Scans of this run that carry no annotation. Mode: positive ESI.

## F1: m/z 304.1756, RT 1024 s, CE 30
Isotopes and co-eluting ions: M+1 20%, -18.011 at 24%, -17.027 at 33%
62.7839(999); 68.0375(967); 92.0790(907)
56.6297(891); 74.8117(887); 163.2439(878)
103.9722(830)

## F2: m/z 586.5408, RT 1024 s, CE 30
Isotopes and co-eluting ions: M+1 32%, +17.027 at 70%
88.1119(999); 246.7327(777); 66.1456(741)
153.3508(685)

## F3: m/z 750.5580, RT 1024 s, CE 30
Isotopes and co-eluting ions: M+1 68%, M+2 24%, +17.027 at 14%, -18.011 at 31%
88.1119(999); 184.0733(37); 555.2972(34)
495.2060(33)

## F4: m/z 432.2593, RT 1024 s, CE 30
88.1121(999); 59.0604(280); 101.0878(263)
408.7708(244)

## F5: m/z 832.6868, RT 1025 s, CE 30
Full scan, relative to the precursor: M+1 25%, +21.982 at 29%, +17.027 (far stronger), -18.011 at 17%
184.0731(999); 652.6247(233); 268.2628(119)
363.8591(92); 413.9497(80); 444.8018(76)
185.0779(72)

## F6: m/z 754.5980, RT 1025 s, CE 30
711.5300(999); 164.0086(825); 591.5693(760)
120.9661(357); 613.5533(273); 363.2901(173)
103.0190(151); 85.1008(144); 145.9973(138)
712.5474(133)

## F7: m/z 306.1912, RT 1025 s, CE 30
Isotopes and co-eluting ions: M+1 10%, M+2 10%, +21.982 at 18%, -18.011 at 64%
111.9042(999); 129.0512(961); 104.9652(907)
132.9755(907)

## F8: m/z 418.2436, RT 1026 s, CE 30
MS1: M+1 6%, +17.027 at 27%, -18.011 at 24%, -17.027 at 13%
88.1119(999); 59.0604(747); 84.0072(497)
97.0650(469); 99.0437(460); 354.7838(426)

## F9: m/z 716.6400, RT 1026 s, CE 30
89.0597(999); 133.0860(996); 325.2681(474)
176.7905(472); 88.1125(438)

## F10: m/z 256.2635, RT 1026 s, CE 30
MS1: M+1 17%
256.2624(999); 156.1056(141); 194.0087(132)

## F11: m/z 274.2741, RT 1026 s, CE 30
274.2728(999); 211.1325(227); 239.1302(200)
246.8612(170)

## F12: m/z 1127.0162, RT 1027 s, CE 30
184.0735(999); 275.4782(945); 471.3618(816)
191.5486(789); 256.5158(731); 170.1990(729)

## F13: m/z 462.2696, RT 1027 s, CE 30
88.1121(999); 102.1272(453); 59.0602(429)
177.8039(287); 406.0779(282)

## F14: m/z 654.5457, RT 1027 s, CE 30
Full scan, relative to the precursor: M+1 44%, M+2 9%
88.1120(999); 535.7857(798); 383.1694(765)
377.1071(719); 141.9385(652); 71.9645(648)
112.0888(642); 86.0236(629)

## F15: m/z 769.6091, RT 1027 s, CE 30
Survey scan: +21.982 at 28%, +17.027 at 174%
353.3048(999); 367.3201(397); 418.3079(214)
184.0742(125); 97.1017(97); 530.3928(88)
365.3048(86); 404.2870(81); 83.0862(80)
424.0447(79)

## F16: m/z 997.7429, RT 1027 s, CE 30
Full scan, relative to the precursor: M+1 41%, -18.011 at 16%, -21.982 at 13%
680.6590(999); 268.2660(476); 282.0737(425)
196.7766(365); 162.9492(361); 392.1628(359)
237.8318(338)

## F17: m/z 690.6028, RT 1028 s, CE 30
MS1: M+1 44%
188.6924(999); 235.6764(758); 552.3522(739)
497.1397(734)

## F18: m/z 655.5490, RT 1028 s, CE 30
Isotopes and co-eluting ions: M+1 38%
638.6053(999); 426.1475(802); 165.0517(755)
77.8748(721); 144.1108(671); 448.3352(666)

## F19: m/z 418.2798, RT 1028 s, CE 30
88.1119(999); 74.7760(308); 135.5065(289)
87.4637(275); 174.0257(254)

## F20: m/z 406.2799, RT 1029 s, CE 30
88.1119(999); 169.0856(632); 323.0191(594)
61.0341(537); 75.9662(528); 142.8564(500)

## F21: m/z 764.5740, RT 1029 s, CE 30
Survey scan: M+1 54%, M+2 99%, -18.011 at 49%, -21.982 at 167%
102.1274(999); 184.0729(88); 140.5556(60)
150.9758(58); 196.5901(57); 227.3220(57)

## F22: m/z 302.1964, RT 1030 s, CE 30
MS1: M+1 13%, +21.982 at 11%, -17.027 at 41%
182.0466(999); 107.3710(977); 207.1320(922)

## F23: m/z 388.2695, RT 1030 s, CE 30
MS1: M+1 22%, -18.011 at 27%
88.1120(999); 59.0603(269); 386.7169(210)
63.9293(185)

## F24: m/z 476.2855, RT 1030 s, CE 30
88.1123(999); 59.0603(786); 72.9763(724)
137.9429(594)

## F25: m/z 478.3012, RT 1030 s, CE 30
88.1118(999); 145.9585(51); 260.3830(46)
71.2434(42)

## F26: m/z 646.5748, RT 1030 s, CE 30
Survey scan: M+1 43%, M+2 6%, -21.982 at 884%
646.5743(999); 71.8418(56)

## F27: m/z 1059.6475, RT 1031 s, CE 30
119.0853(999); 436.8647(229); 263.1263(225)
985.6799(209)

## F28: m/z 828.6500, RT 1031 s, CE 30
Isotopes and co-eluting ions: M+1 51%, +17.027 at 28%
184.0735(999); 197.0808(523); 95.0857(119)
313.8855(100)

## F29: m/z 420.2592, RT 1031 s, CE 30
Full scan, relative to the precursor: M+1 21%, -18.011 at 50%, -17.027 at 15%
59.0604(999); 416.1611(820); 212.0971(782)
60.0269(781)

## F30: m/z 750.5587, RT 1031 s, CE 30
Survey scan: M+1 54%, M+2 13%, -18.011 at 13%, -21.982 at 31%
88.1118(999); 609.5786(89); 504.8993(53)
84.9318(50); 210.0684(49); 171.9473(46)

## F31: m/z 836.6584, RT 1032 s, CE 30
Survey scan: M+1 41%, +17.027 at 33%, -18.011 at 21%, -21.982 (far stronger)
836.6569(999); 184.0725(194); 92.9624(50)
695.6053(46); 97.0153(39)

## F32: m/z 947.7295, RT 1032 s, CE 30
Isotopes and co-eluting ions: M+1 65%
192.0649(999); 252.0873(336); 113.0605(101)

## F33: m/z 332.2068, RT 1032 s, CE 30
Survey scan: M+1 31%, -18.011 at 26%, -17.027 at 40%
169.0853(999); 60.9200(964); 204.2206(894)
56.0687(885)

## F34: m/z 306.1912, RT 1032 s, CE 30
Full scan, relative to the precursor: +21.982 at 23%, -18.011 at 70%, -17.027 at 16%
94.2779(999); 94.6991(856); 105.0418(835)
84.4910(817); 55.1187(784); 165.1845(780)

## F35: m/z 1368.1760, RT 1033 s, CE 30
339.2889(999); 353.3060(264); 406.3091(252)
603.5752(122); 321.3154(86); 392.2925(77)
340.2937(60); 308.3306(57); 1283.2446(34)
233.0108(30)

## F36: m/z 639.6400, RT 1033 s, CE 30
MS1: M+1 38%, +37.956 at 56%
250.2518(999); 604.5338(923); 340.2939(833)
95.0856(811); 339.2899(753); 105.0739(600)
330.7951(584); 178.0204(570); 105.9001(514)
343.3481(509)

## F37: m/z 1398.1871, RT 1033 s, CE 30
634.5860(999); 633.5793(887); 506.0914(212)
588.6563(197); 242.8943(190); 500.2597(177)
378.0331(167)

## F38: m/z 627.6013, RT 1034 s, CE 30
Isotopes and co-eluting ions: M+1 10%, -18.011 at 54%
609.5999(999); 251.2568(764); 250.2525(580)
268.2634(405); 269.2670(332); 252.2613(317)
591.5862(302); 286.2737(284); 239.2565(205)
287.2768(192)

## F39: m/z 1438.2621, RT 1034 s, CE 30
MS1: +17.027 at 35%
250.2543(999); 151.9832(877); 162.1485(799)
491.8895(744)

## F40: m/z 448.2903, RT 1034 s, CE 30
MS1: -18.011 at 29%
88.1117(999); 59.0601(296); 124.9991(203)
289.7242(201)

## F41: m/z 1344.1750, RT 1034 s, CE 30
579.5713(999); 343.9173(221); 1177.8138(220)
1254.5916(212); 378.8773(208); 223.9178(199)
343.0899(172)

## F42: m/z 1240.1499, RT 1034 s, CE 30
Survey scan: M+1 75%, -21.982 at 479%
616.5623(999); 646.5767(919); 617.5626(111)
154.9371(100); 229.9216(93)

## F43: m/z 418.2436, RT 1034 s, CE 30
88.1119(999); 380.0683(481); 129.9842(458)
88.5268(444); 117.4779(432); 91.8555(421)

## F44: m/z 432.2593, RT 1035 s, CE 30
88.1122(999); 239.2907(383); 97.0650(356)
119.0855(325); 59.9916(284)

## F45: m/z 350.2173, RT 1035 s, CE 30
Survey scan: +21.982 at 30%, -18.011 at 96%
342.6581(999); 62.6381(943); 52.8815(939)
212.3527(894); 51.0385(842); 168.2355(826)
68.1312(824); 145.1740(802); 145.4514(761)

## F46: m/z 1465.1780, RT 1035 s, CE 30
184.0738(999); 579.5720(876); 165.2144(436)
237.3739(419)

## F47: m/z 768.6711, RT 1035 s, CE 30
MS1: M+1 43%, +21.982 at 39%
725.5426(999); 184.0739(794); 253.9632(712)
176.0588(696); 315.8270(605)

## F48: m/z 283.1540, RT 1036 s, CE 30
224.2158(999); 50.7691(923); 60.0767(749)
102.1548(708)

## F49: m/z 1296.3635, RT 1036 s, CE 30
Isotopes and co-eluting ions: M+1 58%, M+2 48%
355.0715(999); 359.0294(513); 356.0700(467)
299.0617(315); 281.0501(302); 935.4373(262)
792.3641(253); 409.2569(240); 504.4878(231)
1006.7676(223)

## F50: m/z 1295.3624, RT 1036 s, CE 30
355.0706(999); 359.0276(602); 299.0628(421)
356.0722(402); 285.0074(319); 281.0512(312)
341.0160(293); 646.5715(212); 333.7829(206)
632.5080(202)

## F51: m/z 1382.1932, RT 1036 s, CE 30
927.7894(999); 980.8677(939); 1141.2783(884)
184.0716(874); 1214.6079(852); 1017.7174(828)

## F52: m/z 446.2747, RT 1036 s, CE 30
88.1121(999); 197.9267(297); 102.1404(290)
158.8030(286)

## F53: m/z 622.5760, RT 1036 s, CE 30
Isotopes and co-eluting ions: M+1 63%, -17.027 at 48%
604.5639(999); 88.1117(805); 266.2499(750)
191.1783(580); 317.0285(545); 77.0133(536)
294.7983(536)

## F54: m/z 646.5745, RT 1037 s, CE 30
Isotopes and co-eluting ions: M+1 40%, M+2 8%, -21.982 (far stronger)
646.5743(999); 71.8418(56)

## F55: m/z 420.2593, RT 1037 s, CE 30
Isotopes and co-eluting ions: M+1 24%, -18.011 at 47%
267.8672(999); 112.0064(984); 88.1121(955)
114.8603(901); 170.0609(833); 93.9463(792)

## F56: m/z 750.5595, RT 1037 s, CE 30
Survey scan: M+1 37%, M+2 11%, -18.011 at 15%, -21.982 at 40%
88.1120(999); 299.8272(42); 84.9055(35)
303.8349(34)

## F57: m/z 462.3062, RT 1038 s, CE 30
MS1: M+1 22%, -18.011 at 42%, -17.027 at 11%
88.1121(999); 102.1280(592); 59.7934(350)
191.4359(325); 247.9019(321); 150.6137(304)
80.4441(297)

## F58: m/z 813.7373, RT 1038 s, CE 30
184.0728(999); 250.2525(746); 672.5950(611)
88.1120(221); 616.5992(136); 276.0005(114)
238.2549(107); 233.0195(103); 86.9673(100)
225.0568(99)

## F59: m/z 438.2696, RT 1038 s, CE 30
89.0597(999); 239.1499(939); 133.0864(771)
94.8954(317); 351.9614(302); 136.8335(290)

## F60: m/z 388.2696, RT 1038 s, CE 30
88.1120(999); 319.1513(245); 277.0050(204)

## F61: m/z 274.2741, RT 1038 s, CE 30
274.2741(999); 239.1272(227); 193.1219(165)
113.0595(128)

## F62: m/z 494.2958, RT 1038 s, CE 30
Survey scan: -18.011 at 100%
59.0602(999); 75.0755(855); 102.1274(790)
283.2775(747); 444.1979(737); 364.0003(699)
70.0581(695); 244.1923(683)

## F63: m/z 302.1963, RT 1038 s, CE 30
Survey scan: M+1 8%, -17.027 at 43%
82.7749(999); 58.3473(957); 72.2563(916)
199.6638(858)

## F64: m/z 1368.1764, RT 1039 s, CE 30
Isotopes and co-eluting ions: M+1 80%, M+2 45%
1171.9254(999); 1194.0844(946); 465.5312(859)

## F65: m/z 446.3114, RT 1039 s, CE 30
88.1120(999); 63.0503(271); 54.0420(201)
134.0333(200); 90.0328(196)

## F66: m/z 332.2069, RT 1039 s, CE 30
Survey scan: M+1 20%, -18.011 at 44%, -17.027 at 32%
88.1120(999); 60.1498(779); 197.4637(743)
88.1006(700); 81.6196(692); 293.4716(688)
55.5686(671); 57.8465(658)

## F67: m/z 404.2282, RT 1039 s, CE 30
88.1118(999); 339.4117(361); 103.5905(358)
121.5635(358); 61.1081(350)

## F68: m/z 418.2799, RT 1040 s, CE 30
88.1118(999); 61.0710(497); 90.9625(471)
98.9563(466)

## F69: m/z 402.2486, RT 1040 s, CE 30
88.1118(999); 204.4586(646); 115.5282(597)
65.4088(566); 98.8380(557); 104.5958(553)
57.7205(510); 59.0605(492)

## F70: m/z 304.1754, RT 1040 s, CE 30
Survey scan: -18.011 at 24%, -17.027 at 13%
119.6185(999); 163.3003(891); 52.2926(819)
63.7167(801); 70.8857(797)

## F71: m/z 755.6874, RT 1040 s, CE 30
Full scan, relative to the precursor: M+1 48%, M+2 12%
173.4395(999); 347.8154(918); 143.5035(909)
338.8037(905); 165.1256(788)

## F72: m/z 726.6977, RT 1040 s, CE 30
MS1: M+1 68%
392.4420(999); 161.1370(917); 450.3707(911)
275.1055(884)

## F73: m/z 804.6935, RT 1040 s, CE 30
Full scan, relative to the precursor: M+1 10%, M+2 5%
184.0732(999); 185.0765(206); 186.0777(122)
86.0965(31); 125.0000(20)

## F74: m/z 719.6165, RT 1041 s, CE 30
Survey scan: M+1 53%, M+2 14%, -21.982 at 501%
719.6148(999); 79.9576(56); 659.5950(41)
88.9653(5)

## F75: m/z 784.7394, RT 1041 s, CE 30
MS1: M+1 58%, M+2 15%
88.1119(999); 184.0733(122); 629.7825(16)
89.1150(16); 354.8651(15); 439.9776(14)
779.3675(14); 207.9814(13); 123.9136(13)

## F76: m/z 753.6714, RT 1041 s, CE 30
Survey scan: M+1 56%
124.8580(999); 631.8948(941); 317.3292(924)
282.8694(916); 184.0721(901); 498.0465(892)
288.9208(875); 109.0014(762)

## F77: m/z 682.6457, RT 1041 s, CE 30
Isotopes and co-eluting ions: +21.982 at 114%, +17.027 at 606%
668.3801(999); 192.3509(847); 102.7825(742)

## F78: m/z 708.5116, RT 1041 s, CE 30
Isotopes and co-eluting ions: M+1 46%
551.3251(999); 495.2628(982); 607.3918(847)
663.4552(311); 439.2061(273); 152.0570(147)
552.3321(141); 312.3252(128); 248.2677(123)

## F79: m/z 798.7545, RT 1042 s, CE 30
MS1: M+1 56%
250.2527(999); 251.2562(874); 618.6093(313)
252.2597(217); 102.1275(202); 238.2529(201)
239.2559(151); 620.6262(120); 617.6035(94)
636.6241(76)

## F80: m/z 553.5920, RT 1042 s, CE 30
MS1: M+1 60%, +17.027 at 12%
83.0853(999); 59.0606(959); 100.0632(937)
265.9529(869); 88.1118(855)

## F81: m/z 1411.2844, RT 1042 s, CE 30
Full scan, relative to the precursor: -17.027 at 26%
173.0804(999); 184.0730(975); 412.2842(681)
496.0013(648); 1219.6687(645); 730.8634(640)
1402.8643(591); 600.3677(559); 189.2451(539)
658.7114(536)

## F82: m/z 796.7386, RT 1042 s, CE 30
250.2528(999); 616.6021(189); 238.2527(184)
268.2632(82); 618.6180(78); 251.2570(58)
634.6134(43); 604.6021(41); 617.6050(34)
384.3836(33)

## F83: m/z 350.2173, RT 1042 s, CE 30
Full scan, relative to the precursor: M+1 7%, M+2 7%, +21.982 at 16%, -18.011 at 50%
79.5279(999); 104.0398(804)

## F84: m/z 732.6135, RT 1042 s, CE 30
591.5678(999); 89.0601(586); 85.1009(489)
133.0852(368); 382.8033(322); 665.2888(316)
731.0920(305); 84.0215(282); 565.4667(277)
565.5837(274)

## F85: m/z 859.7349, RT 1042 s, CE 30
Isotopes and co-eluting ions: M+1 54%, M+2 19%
250.2527(999); 616.5986(383); 238.2520(228)
634.6140(208); 184.0738(116); 604.6053(112)
268.2634(85); 796.6713(85); 578.7728(45)
384.3892(45)

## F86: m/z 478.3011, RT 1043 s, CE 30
88.1119(999); 59.0603(78); 68.9480(56)
89.9539(56)

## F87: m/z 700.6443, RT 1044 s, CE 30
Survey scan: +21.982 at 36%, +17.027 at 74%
113.0598(999); 83.0496(413); 334.7960(384)
95.0499(365); 332.1093(361); 218.8807(349)

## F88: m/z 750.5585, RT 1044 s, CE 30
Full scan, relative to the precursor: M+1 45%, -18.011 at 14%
88.1120(999); 608.6024(149); 750.5500(71)
85.1011(54)

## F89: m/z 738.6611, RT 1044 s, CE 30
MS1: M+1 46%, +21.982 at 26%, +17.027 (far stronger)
112.8959(999); 91.7209(824); 109.7761(718)
127.2118(714)

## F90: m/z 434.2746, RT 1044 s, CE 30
59.0603(999); 256.3108(884); 141.2437(863)
62.4097(763); 354.2964(756); 149.2465(724)
106.4110(696); 86.4157(683)

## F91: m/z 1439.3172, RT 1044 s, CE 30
184.0730(999); 963.1825(172); 439.0548(155)
157.5513(139)

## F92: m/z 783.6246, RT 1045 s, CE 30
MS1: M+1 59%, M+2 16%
88.1121(999); 184.0737(989); 117.0710(246)

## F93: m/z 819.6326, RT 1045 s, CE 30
184.0735(999); 185.0773(74); 201.1633(67)
159.1169(61); 215.1655(61); 295.1657(58)
719.5302(52); 91.9668(50); 480.2199(49)

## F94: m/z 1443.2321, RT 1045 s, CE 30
184.0742(999); 605.5867(704); 239.7702(497)
484.4145(467)

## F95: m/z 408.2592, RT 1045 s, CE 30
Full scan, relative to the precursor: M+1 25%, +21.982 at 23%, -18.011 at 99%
97.0646(999); 195.1235(928); 375.9887(906)
346.1046(903)

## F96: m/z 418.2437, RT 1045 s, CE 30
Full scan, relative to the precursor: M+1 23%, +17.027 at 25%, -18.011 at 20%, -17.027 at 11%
88.1119(999); 86.1993(551); 185.5905(486)
59.1958(468); 87.7422(462); 101.9309(458)
244.3474(445)

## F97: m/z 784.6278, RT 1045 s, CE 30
88.1121(999); 184.0733(639); 643.5989(212)
775.2443(185); 274.2517(152); 258.0830(137)
122.8544(136); 184.8846(127); 306.7423(124)

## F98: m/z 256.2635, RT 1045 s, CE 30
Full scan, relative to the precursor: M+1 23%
256.2631(999); 71.3243(135); 84.4498(118)
75.7085(117); 55.9640(117); 66.3401(113)

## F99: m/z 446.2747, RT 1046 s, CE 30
88.1122(999); 117.8995(243); 54.8966(240)
159.1493(233)

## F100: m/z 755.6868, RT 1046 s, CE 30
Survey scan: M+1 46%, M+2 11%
260.7976(999); 561.5710(975); 90.2762(877)
394.5880(795)

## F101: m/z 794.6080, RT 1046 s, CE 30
250.2528(999); 794.6075(654); 670.6135(230)
184.0740(149); 132.1388(123); 95.0856(100)
734.5857(94); 776.6027(82); 454.2958(77)
252.2716(68)

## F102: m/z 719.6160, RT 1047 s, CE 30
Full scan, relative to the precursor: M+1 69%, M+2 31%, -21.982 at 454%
719.6152(999); 79.9577(55); 659.6031(30)
579.5685(17)

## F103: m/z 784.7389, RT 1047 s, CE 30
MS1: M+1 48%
88.1119(999); 184.0726(282); 750.8849(68)
406.2960(54); 298.3045(52); 319.0591(50)
124.0929(50); 113.0693(49)

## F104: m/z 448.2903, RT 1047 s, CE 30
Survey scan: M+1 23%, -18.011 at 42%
88.1122(999); 59.0604(239); 125.0920(202)
85.5638(200); 63.2103(194); 200.6454(187)
53.5329(186)

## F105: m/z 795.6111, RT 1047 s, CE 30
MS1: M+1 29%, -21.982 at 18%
250.2530(999); 238.2528(167); 616.6003(166)
795.6105(102); 268.2633(79); 618.6181(77)
671.6185(41); 634.6166(40); 604.6049(39)
184.0739(36)

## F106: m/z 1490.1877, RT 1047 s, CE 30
605.5869(999); 353.3035(510); 392.2892(160)
184.0740(139); 316.1108(130); 354.3127(121)
1209.0819(108)

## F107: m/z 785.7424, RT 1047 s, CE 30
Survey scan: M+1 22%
88.1119(999); 184.0729(413); 228.1801(83)
89.1158(82); 670.0813(77)

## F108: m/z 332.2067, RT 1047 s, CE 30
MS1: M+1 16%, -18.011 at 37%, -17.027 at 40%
88.1118(999); 68.1295(778); 169.0861(754)
249.6964(749); 105.2698(630)

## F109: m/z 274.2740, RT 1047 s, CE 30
274.2728(999); 159.0967(114); 206.0798(110)
108.0133(108)

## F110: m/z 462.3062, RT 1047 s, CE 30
57.0699(999); 88.1120(828); 97.1011(828)
111.1167(568); 102.1270(544); 83.0856(498)
71.0856(407); 125.1324(356); 85.1011(322)
69.0696(310)

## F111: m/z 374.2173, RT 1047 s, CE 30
88.1119(999); 87.8912(569); 341.7898(551)
61.4554(546); 298.5024(545); 158.4695(465)
159.5430(456)

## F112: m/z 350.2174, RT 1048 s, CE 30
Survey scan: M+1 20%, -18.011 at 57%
68.0287(999); 72.0760(907)

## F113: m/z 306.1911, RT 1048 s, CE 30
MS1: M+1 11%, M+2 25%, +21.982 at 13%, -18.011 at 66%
113.0598(999); 64.0460(902); 81.5259(873)
88.1391(822); 94.5300(798); 125.4193(743)
59.1860(712)

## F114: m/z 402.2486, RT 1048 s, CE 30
88.1122(999); 102.1274(534); 59.0601(430)
364.1524(380); 121.0791(337); 103.8526(298)

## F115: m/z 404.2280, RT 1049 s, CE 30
88.1118(999); 118.3840(335); 97.1106(324)
371.6143(324); 144.5202(317); 131.8053(315)
211.7822(310)

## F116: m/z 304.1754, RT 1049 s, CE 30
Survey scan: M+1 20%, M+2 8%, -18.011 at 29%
83.7179(999); 202.7231(987); 169.9326(871)

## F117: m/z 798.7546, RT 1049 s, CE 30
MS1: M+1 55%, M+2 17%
102.1276(999); 250.2520(426); 251.2563(194)
184.0740(156); 618.6140(98); 238.2510(68)

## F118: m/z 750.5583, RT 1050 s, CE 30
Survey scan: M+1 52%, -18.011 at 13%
88.1119(999); 143.0267(31); 491.9767(27)

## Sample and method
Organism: Caenorhabditis elegans
Acquired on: Thermo Orbitrap ID-X Tribrid
Time: day 1 adult
Medium: NGM plates with OP50, 51 mM NaCl
Genotype: wild type
Material: whole worms (day 1 adults)
Method: positive mode lipidomics, C18
Sample: sample source: C.Elegans tissue
Title: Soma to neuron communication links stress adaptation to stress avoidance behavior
